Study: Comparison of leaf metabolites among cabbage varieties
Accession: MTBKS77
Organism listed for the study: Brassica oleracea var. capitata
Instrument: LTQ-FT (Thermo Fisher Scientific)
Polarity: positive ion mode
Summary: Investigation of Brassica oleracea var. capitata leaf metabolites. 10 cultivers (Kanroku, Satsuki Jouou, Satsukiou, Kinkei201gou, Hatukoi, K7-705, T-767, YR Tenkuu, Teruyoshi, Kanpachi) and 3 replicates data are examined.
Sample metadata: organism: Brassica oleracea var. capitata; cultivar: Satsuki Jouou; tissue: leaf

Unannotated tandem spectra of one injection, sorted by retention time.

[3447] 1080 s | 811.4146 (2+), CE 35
strong (>30%): 680.0997 736.6480
medium (5-30%): 666.0707 681.1082 722.7450 737.4317 788.2025 793.7167 1065.4873 1066.4500 1164.5876 1165.5623 1221.5505
weak (<5%): 308.2244 788.9749 801.6807 1166.4993 1222.6337

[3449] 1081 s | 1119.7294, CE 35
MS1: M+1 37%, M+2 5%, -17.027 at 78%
strong (>30%): 666.3690 962.3344 1054.6738
medium (5-30%): 408.2501 780.5258 987.5447 1076.1085

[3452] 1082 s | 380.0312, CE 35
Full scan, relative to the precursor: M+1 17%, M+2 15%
strong (>30%): 311.9728

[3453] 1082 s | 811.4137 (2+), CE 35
strong (>30%): 680.0594 736.2858 736.9885
medium (5-30%): 665.8475 666.5483 680.9175 722.6249 727.7955 787.8350 788.5490 793.1528 801.8384 1065.5073 1066.5066 1164.5652 1165.5620 1221.6123 1222.5574

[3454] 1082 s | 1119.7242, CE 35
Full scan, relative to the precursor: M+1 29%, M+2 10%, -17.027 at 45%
strong (>30%): 410.3776 766.5510 957.4712 1009.6366 1101.6447
medium (5-30%): 1014.1345

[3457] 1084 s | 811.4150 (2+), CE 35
strong (>30%): 680.4210 736.7090
medium (5-30%): 666.1282 679.7693 723.1257 728.0494 737.4617 788.2486 793.6004 1066.4917 1164.6023 1165.5817 1166.6052 1222.5698
weak (<5%): 681.2612 722.4385 801.7930 1065.4181

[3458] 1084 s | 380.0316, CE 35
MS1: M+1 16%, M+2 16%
strong (>30%): 311.9425

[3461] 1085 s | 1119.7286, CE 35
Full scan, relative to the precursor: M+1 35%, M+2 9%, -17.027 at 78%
strong (>30%): 569.7825
medium (5-30%): 1073.7292 1092.1005

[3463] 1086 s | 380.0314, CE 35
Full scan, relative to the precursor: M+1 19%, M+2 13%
strong (>30%): 311.9044

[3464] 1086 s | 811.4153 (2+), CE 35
strong (>30%): 680.1237 736.6254
medium (5-30%): 666.1029 680.9299 723.0700 737.4537 788.1944 793.2890 793.9945 1065.4563 1164.5709 1165.5754 1221.6140 1222.5992
weak (<5%): 722.3282 727.7213 789.0095 1066.5428

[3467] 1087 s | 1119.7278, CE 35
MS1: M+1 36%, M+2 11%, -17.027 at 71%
strong (>30%): 369.0593 701.4200 810.8005 973.7676
medium (5-30%): 609.2242 859.4788 865.1859 953.1503 960.7395 964.8783

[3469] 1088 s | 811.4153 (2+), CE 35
strong (>30%): 680.1441 736.3311 737.0328
medium (5-30%): 666.1572 666.9396 681.0079 722.6719 737.9300 787.8481 788.5361 793.1434 802.1193 1065.4890 1066.4567 1164.4996 1165.5243 1221.6042 1222.5293

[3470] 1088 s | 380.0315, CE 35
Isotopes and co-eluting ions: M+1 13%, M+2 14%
strong (>30%): 311.9068

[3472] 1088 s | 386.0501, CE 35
strong (>30%): 256.9802
medium (5-30%): 209.0341 239.9827 310.9969

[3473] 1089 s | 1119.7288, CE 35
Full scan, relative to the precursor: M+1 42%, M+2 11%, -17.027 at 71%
strong (>30%): 733.2247 769.2270 1055.9905 1101.4363
medium (5-30%): 676.0663

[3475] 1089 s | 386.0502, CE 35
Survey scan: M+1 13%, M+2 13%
strong (>30%): 257.0136
medium (5-30%): 209.0429 240.0627 310.9662

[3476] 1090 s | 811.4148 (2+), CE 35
strong (>30%): 680.5605 736.6957
medium (5-30%): 666.1957 666.9559 679.8826 723.0085 727.9872 737.5032 788.1956 793.6003 1065.4329 1066.4684 1164.5486 1165.6302 1222.6261
weak (<5%): 788.8922 995.4548 1221.5648

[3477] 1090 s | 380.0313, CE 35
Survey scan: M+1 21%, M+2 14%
strong (>30%): 311.9456

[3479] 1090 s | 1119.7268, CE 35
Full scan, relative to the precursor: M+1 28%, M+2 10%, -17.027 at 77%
strong (>30%): 396.9718 837.0492
medium (5-30%): 1091.4741

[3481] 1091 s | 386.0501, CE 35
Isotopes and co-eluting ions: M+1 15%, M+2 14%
strong (>30%): 257.0633
medium (5-30%): 209.0054 240.0799 311.0005

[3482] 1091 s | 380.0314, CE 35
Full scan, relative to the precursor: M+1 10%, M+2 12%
strong (>30%): 311.9414

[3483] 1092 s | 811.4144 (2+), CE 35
strong (>30%): 680.1141 736.6909
medium (5-30%): 666.2028 681.0033 722.7816 737.6225 788.2579 789.0895 793.8331 1065.4882 1164.5176 1165.5552 1222.5768
weak (<5%): 727.6829 728.5826 801.7919 1066.4198 1221.5186

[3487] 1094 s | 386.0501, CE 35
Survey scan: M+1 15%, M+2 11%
strong (>30%): 256.9755
medium (5-30%): 208.9044 240.0940 311.0323

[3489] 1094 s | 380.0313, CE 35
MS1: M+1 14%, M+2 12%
strong (>30%): 311.9306

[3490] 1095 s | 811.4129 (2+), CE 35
strong (>30%): 680.0828 736.3215 737.0547
medium (5-30%): 665.8198 666.5682 680.9964 722.6927 788.0811 793.1328 794.0199 801.7258 994.4390 1065.5568 1066.5149 1164.5232 1165.5265 1221.5181 1222.5411

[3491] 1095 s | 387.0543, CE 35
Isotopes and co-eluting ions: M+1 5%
strong (>30%): 257.0664 258.0636
medium (5-30%): 209.0311 210.1127 239.9995 241.0418 312.0111
weak (<5%): 311.0300

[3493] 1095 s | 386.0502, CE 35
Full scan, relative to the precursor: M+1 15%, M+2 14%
strong (>30%): 256.9471
medium (5-30%): 209.0488 240.0466 311.0557

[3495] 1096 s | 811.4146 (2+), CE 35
strong (>30%): 680.1408 736.6285
medium (5-30%): 666.0444 681.0467 722.3784 723.0817 737.4492 787.8337 788.5441 793.2072 794.0246 801.9102 1065.4941 1164.5133 1165.5669 1221.5471
weak (<5%): 727.6916 1222.5906

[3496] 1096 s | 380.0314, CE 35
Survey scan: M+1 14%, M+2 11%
strong (>30%): 311.9408

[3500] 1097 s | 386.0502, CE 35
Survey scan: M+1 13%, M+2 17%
strong (>30%): 257.0586
medium (5-30%): 208.9633 240.0300 311.0717
weak (<5%): 326.1605

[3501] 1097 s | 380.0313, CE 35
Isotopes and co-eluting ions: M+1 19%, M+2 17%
strong (>30%): 311.8828

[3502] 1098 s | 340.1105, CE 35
strong (>30%): 147.0961 148.0659

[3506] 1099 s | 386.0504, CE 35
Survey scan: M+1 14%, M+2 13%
strong (>30%): 256.9905
medium (5-30%): 209.0183 239.9231 311.0401
weak (<5%): 326.1024

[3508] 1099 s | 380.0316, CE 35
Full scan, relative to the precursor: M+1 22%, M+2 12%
strong (>30%): 311.9629

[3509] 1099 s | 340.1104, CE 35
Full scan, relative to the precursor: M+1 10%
strong (>30%): 147.0850 148.1071
weak (<5%): 119.0643

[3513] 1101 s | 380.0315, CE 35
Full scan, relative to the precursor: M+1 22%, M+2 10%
strong (>30%): 311.9922

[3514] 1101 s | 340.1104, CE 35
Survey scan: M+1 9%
strong (>30%): 147.0650 148.0801

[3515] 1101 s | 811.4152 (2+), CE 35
strong (>30%): 680.0875 736.2524 736.8685 737.4733 788.1795
medium (5-30%): 665.7885 666.4353 680.9265 722.7003 793.1500 794.0028 1065.5118 1066.5006 1164.5555 1165.5577 1166.6605 1221.6129 1222.5640

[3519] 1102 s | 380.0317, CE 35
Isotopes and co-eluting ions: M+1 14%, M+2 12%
strong (>30%): 311.8930

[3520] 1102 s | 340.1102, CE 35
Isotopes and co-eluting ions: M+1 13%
strong (>30%): 147.0338 148.0952
weak (<5%): 120.1193 321.8454

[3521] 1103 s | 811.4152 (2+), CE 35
strong (>30%): 680.1568 736.6567
medium (5-30%): 666.1113 680.8978 723.0553 737.4659 788.2142 788.9313 793.2571 794.0542 1065.5085 1066.5656 1164.5731 1165.5818
weak (<5%): 722.3143 801.7680 1166.5526 1222.5480

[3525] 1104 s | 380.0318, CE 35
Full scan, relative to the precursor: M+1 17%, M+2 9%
strong (>30%): 312.0236

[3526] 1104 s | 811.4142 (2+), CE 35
strong (>30%): 680.1163 736.2757 736.9792
medium (5-30%): 666.0421 680.9144 722.6917 737.9264 788.2033 788.8692 793.1961 793.9664 1065.4084 1066.4940 1164.5398 1165.5500 1166.4609 1221.4854 1222.6611

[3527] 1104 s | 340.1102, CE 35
strong (>30%): 147.0920 148.1225
weak (<5%): 322.1561

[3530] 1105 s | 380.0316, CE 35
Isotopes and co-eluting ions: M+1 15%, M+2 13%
strong (>30%): 311.9114

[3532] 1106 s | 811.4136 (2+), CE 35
strong (>30%): 680.5081 736.5804
medium (5-30%): 666.1848 679.8392 722.6588 737.4360 788.1622 793.2159 1065.4944 1066.4758 1164.6423 1165.6061 1221.5199 1222.5951
weak (<5%): 723.6064 727.7462 788.8748 801.6935

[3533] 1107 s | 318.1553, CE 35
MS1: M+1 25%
strong (>30%): 158.1026 175.1342 300.1832 301.1576
medium (5-30%): 144.1303 157.0897 258.1553
weak (<5%): 201.1966 240.1894

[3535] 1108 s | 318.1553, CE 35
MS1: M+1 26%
strong (>30%): 158.1892 175.1577 300.1754 301.1900
medium (5-30%): 144.1671 157.1983 201.2312 258.2592
weak (<5%): 240.1429 259.2092 283.0983

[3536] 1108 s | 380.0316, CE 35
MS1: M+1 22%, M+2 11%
strong (>30%): 311.9850

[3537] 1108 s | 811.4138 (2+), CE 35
strong (>30%): 680.1591 736.3849 737.0093
medium (5-30%): 666.1928 681.0589 722.6462 737.9212 787.8020 788.5091 793.1657 801.7839 1065.5020 1066.4919 1164.5359 1165.5618 1166.5770 1221.5457 1222.4940

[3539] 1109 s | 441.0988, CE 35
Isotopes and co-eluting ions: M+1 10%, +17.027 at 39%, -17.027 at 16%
strong (>30%): 344.0302
medium (5-30%): 182.2172 193.2232 230.9216 287.3150 325.2724 326.2102 327.2385 334.9006 343.3480 355.1025 379.1283 381.1891 392.2799 406.6606 416.2699 425.2249 431.5013

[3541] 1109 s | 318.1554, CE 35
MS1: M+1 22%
strong (>30%): 158.0957 175.2148 300.1540 301.1325
medium (5-30%): 144.1449 157.0763 201.1975 258.1231
weak (<5%): 239.1923 240.2043 259.2393

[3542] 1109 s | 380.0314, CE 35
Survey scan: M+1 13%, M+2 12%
strong (>30%): 311.9518

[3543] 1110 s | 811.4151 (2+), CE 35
strong (>30%): 680.1415 736.7103
medium (5-30%): 666.4455 680.8683 722.7906 737.4833 788.2596 793.6429 1066.5474 1164.5125 1165.5676 1166.5996 1222.5864
weak (<5%): 665.7565 727.8480 789.0619 802.1398 1221.6912

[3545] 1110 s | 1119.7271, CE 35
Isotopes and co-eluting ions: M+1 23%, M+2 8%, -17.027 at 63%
strong (>30%): 933.9338 952.0406 1088.0874
medium (5-30%): 1047.7699 1048.7386

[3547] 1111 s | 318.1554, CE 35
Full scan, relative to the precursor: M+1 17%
strong (>30%): 144.0939 158.1778 175.1082 300.1757 301.1249
medium (5-30%): 157.1211 201.2311 258.1175
weak (<5%): 239.1182

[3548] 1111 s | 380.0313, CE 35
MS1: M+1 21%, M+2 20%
strong (>30%): 311.9396

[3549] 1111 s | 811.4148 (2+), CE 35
strong (>30%): 680.4951 736.6862
medium (5-30%): 666.2012 679.7581 722.7112 737.4697 788.2268 793.3007 1066.5386 1164.5161 1165.5042 1166.6183
weak (<5%): 666.9637 789.1132 794.0045 1065.4260 1221.5656 1222.5347

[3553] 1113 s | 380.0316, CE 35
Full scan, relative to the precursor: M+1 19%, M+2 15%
strong (>30%): 311.9204

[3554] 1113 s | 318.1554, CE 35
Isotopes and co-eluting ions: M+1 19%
strong (>30%): 144.1251 158.1297 300.1255 301.1650
medium (5-30%): 157.1548 258.1483
weak (<5%): 112.1409 201.1678 240.2213 259.0729
